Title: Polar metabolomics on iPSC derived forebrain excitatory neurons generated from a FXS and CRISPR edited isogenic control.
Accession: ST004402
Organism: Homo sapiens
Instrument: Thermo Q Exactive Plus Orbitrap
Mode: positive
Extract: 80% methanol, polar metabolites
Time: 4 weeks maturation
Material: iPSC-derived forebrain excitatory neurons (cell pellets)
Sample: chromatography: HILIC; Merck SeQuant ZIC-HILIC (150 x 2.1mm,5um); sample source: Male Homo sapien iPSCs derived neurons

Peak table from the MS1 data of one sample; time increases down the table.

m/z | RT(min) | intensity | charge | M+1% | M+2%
405.199 | 8.48 | 5.5e4 | - | - | -
120.063 | 8.48 | 5.2e4 | - | - | -
155.082 | 8.48 | 5.1e4 | - | - | -
416.373 | 8.48 | 4.9e4 | - | - | -
171.145 | 8.48 | 4.7e4 | - | - | -
170.092 | 8.48 | 4.4e4 | - | - | -
140.107 | 8.48 | 3.4e4 | - | - | -
272.171 | 8.50 | 1.0e5 | - | - | -
128.082 | 8.50 | 8.9e4 | - | - | -
232.040 | 8.50 | 8.4e4 | - | - | -
182.093 | 8.50 | 7.2e4 | - | - | -
130.098 | 8.50 | 7.2e4 | - | - | -
207.107 | 8.50 | 6.7e4 | - | - | -
255.097 | 8.50 | 5.6e4 | - | - | -
114.128 | 8.50 | 5.0e4 | - | - | -
168.066 | 8.50 | 4.5e4 | - | - | -
527.140 | 8.50 | 4.5e4 | - | - | -
159.100 | 8.50 | 4.5e4 | - | - | -
143.118 | 8.50 | 2.9e4 | - | - | -
87.056 | 8.52 | 2.0e5 | - | - | -
155.043 | 8.52 | 1.3e5 | - | - | -
110.060 | 8.52 | 1.2e5 | - | - | -
261.144 | 8.52 | 8.8e4 | - | - | -
268.103 | 8.52 | 8.3e4 | - | - | -
181.097 | 8.52 | 6.3e4 | - | - | -
119.118 | 8.52 | 6.2e4 | - | - | -
259.190 | 8.52 | 6.2e4 | - | - | -
89.108 | 8.52 | 6.0e4 | - | - | -
99.092 | 8.52 | 5.6e4 | - | - | -
388.341 | 8.52 | 5.2e4 | - | - | -
257.148 | 8.52 | 4.9e4 | - | - | -
109.101 | 8.52 | 4.8e4 | - | - | -
172.169 | 8.52 | 3.8e4 | - | - | -
129.055 | 8.52 | 3.6e4 | - | - | -
144.982 | 8.55 | 4.0e5 | - | - | -
142.134 | 8.55 | 1.4e5 | - | - | -
141.051 | 8.55 | 1.1e5 | - | - | -
153.066 | 8.55 | 7.0e4 | - | - | -
89.071 | 8.55 | 6.0e4 | - | - | -
428.275 | 8.55 | 5.7e4 | - | - | -
246.181 | 8.55 | 5.5e4 | - | - | -
211.108 | 8.55 | 5.3e4 | - | - | -
225.087 | 8.55 | 4.6e4 | - | - | -
212.033 | 8.55 | 4.6e4 | - | - | -
381.079 | 8.57 | 2.7e5 | 1 | 17 | -
177.025 | 8.57 | 2.3e5 | - | - | -
172.060 | 8.57 | 1.8e5 | - | - | -
158.986 | 8.57 | 1.1e5 | - | - | -
360.150 | 8.57 | 1.0e5 | - | - | -
166.065 | 8.57 | 6.2e4 | - | - | -
97.040 | 8.57 | 5.4e4 | - | - | -
116.034 | 8.57 | 5.4e4 | - | - | -
144.138 | 8.57 | 4.3e4 | - | - | -
111.068 | 8.57 | 3.9e4 | - | - | -
100.051 | 8.57 | 3.4e4 | - | - | -
212.053 | 8.60 | 1.3e5 | - | - | -
387.087 | 8.60 | 7.7e4 | - | - | -
127.039 | 8.60 | 4.4e4 | - | - | -
137.059 | 8.60 | 4.2e4 | - | - | -
128.107 | 8.60 | 3.4e4 | - | - | -
128.954 | 8.62 | 3.0e5 | - | - | -
473.120 | 8.62 | 1.8e5 | 1 | 18 | -
153.102 | 8.62 | 6.8e4 | - | - | -
234.035 | 8.62 | 5.6e4 | - | - | -
234.185 | 8.62 | 5.1e4 | - | - | -
170.129 | 8.62 | 4.6e4 | - | - | -
163.133 | 8.62 | 4.1e4 | - | - | -
157.028 | 8.62 | 3.9e4 | - | - | -
242.079 | 8.65 | 9.4e4 | - | - | -
157.061 | 8.65 | 3.6e4 | - | - | -
485.064 | 8.65 | 3.2e4 | - | - | -
87.047 | 8.67 | 1.3e5 | - | - | -
138.066 | 8.67 | 9.7e4 | - | - | -
271.132 | 8.67 | 8.8e4 | - | - | -
202.071 | 8.67 | 7.9e4 | - | - | -
200.041 | 8.67 | 6.9e4 | - | - | -
104.079 | 8.67 | 6.5e4 | - | - | -
75.056 | 8.67 | 4.4e4 | - | - | -
123.092 | 8.67 | 4.2e4 | - | - | -
183.044 | 8.67 | 3.9e4 | - | - | -
104.067 | 8.69 | 3.6e5 | 1 | 9 | -
150.014 | 8.69 | 3.2e5 | - | - | -
104.074 | 8.69 | 2.6e5 | - | - | -
87.041 | 8.69 | 1.5e5 | - | - | -
112.051 | 8.69 | 1.4e5 | - | - | -
118.082 | 8.69 | 1.1e5 | - | - | -
104.061 | 8.69 | 9.9e4 | - | - | -
180.033 | 8.69 | 8.4e4 | - | - | -
152.082 | 8.69 | 7.6e4 | - | - | -
212.084 | 8.69 | 7.6e4 | - | - | -
121.076 | 8.69 | 5.8e4 | - | - | -
166.097 | 8.69 | 5.5e4 | - | - | -
155.154 | 8.69 | 5.5e4 | - | - | -
220.097 | 8.69 | 5.0e4 | - | - | -
126.103 | 8.69 | 4.9e4 | - | - | -
138.091 | 8.69 | 4.7e4 | - | - | -
101.060 | 8.69 | 4.3e4 | - | - | -
87.037 | 8.69 | 4.1e4 | - | - | -
209.128 | 8.69 | 3.9e4 | - | - | -
235.181 | 8.69 | 3.3e4 | - | - | -
163.087 | 8.69 | 3.0e4 | - | - | -
175.090 | 8.69 | 2.7e4 | - | - | -
112.087 | 8.72 | 3.6e5 | - | - | -
79.042 | 8.72 | 3.1e5 | - | - | -
182.081 | 8.72 | 1.1e5 | - | - | -
361.183 | 8.72 | 1.0e5 | - | - | -
142.086 | 8.72 | 9.7e4 | - | - | -
214.006 | 8.72 | 9.1e4 | - | - | -
352.055 | 8.72 | 8.3e4 | - | - | -
226.082 | 8.72 | 7.8e4 | - | - | -
165.102 | 8.72 | 7.1e4 | - | - | -
157.097 | 8.72 | 6.7e4 | - | - | -
70.037 | 8.72 | 6.3e4 | - | - | -
141.102 | 8.72 | 6.2e4 | - | - | -
149.071 | 8.72 | 5.2e4 | - | - | -
167.118 | 8.72 | 4.9e4 | - | - | -
261.121 | 8.72 | 4.2e4 | - | - | -
115.964 | 8.72 | 4.0e4 | - | - | -
315.158 | 8.74 | 1.6e5 | - | - | -
82.066 | 8.74 | 9.2e4 | - | - | -
210.197 | 8.74 | 7.8e4 | - | - | -
251.097 | 8.74 | 5.3e4 | - | - | -
160.097 | 8.74 | 5.0e4 | - | - | -
263.074 | 8.74 | 2.9e4 | - | - | -
80.050 | 8.77 | 4.5e5 | - | - | -
330.073 | 8.77 | 3.0e5 | 1 | 18 | -
93.045 | 8.77 | 2.4e5 | - | - | -
355.042 | 8.77 | 1.4e5 | - | - | -
339.065 | 8.77 | 1.3e5 | - | - | -
180.062 | 8.77 | 7.5e4 | - | - | -
138.103 | 8.77 | 7.4e4 | - | - | -
291.050 | 8.77 | 7.2e4 | - | - | -
98.097 | 8.77 | 6.1e4 | - | - | -
72.045 | 8.77 | 5.8e4 | - | - | -
297.054 | 8.77 | 5.7e4 | - | - | -
124.043 | 8.77 | 5.6e4 | - | - | -
384.115 | 8.77 | 5.6e4 | - | - | -
203.114 | 8.77 | 5.2e4 | - | - | -
166.046 | 8.77 | 4.0e4 | - | - | -
74.061 | 8.79 | 4.2e5 | - | - | -
105.068 | 8.79 | 2.0e5 | - | - | -
170.042 | 8.79 | 1.7e5 | - | - | -
214.082 | 8.79 | 1.2e5 | - | - | -
383.038 | 8.79 | 1.2e5 | - | - | -
118.083 | 8.79 | 9.3e4 | - | - | -
275.072 | 8.79 | 7.6e4 | - | - | -
184.181 | 8.79 | 7.0e4 | - | - | -
211.056 | 8.79 | 5.4e4 | - | - | -
148.087 | 8.79 | 4.7e4 | - | - | -
260.027 | 8.81 | 2.2e5 | - | - | -
317.083 | 8.81 | 1.9e5 | - | - | -
333.060 | 8.81 | 1.8e5 | - | - | -
361.056 | 8.81 | 1.6e5 | - | - | -
212.106 | 8.81 | 9.7e4 | - | - | -
367.060 | 8.81 | 9.3e4 | - | - | -
333.176 | 8.81 | 7.3e4 | - | - | -
373.015 | 8.81 | 7.3e4 | - | - | -
244.165 | 8.81 | 7.1e4 | - | - | -
111.069 | 8.81 | 6.5e4 | - | - | -
263.175 | 8.81 | 6.1e4 | - | - | -
198.037 | 8.84 | 3.9e5 | - | - | -
157.074 | 8.84 | 2.4e5 | - | - | -
85.029 | 8.84 | 1.7e5 | - | - | -
182.085 | 8.84 | 1.4e5 | - | - | -
208.064 | 8.84 | 1.3e5 | - | - | -
226.038 | 8.84 | 9.1e4 | - | - | -
215.094 | 8.84 | 6.9e4 | - | - | -
388.342 | 8.84 | 6.8e4 | - | - | -
389.053 | 8.84 | 6.1e4 | - | - | -
82.053 | 8.84 | 4.3e4 | - | - | -
250.093 | 8.86 | 4.0e5 | - | - | -
328.111 | 8.86 | 3.1e5 | - | - | -
245.113 | 8.86 | 2.9e5 | - | - | -
195.003 | 8.86 | 1.3e5 | - | - | -
345.078 | 8.86 | 1.3e5 | - | - | -
351.033 | 8.86 | 1.1e5 | - | - | -
227.034 | 8.86 | 1.0e5 | - | - | -
175.119 | 8.86 | 8.6e4 | - | - | -
182.165 | 8.86 | 8.0e4 | - | - | -
411.033 | 8.86 | 7.2e4 | - | - | -
131.047 | 8.86 | 7.2e4 | - | - | -
118.061 | 8.88 | 4.5e5 | - | - | -
76.040 | 8.88 | 3.8e5 | - | - | -
421.111 | 8.88 | 2.9e5 | - | - | -
158.045 | 8.88 | 2.6e5 | - | - | -
249.108 | 8.88 | 2.2e5 | - | - | -
198.053 | 8.88 | 2.0e5 | - | - | -
131.034 | 8.88 | 1.9e5 | - | - | -
132.066 | 8.88 | 1.7e5 | - | - | -
298.097 | 8.88 | 1.5e5 | - | - | -
206.066 | 8.88 | 8.6e4 | - | - | -
176.055 | 8.91 | 4.5e5 | - | - | -
74.061 | 8.91 | 4.0e5 | - | - | -
403.085 | 8.91 | 3.1e5 | - | - | -
284.032 | 8.91 | 2.3e5 | - | - | -
248.113 | 8.91 | 1.3e5 | - | - | -
548.172 | 8.91 | 8.0e4 | - | - | -
155.118 | 8.91 | 7.8e4 | - | - | -
264.047 | 8.93 | 1.7e5 | - | - | -
297.588 | 8.96 | 1.6e5 | - | - | -
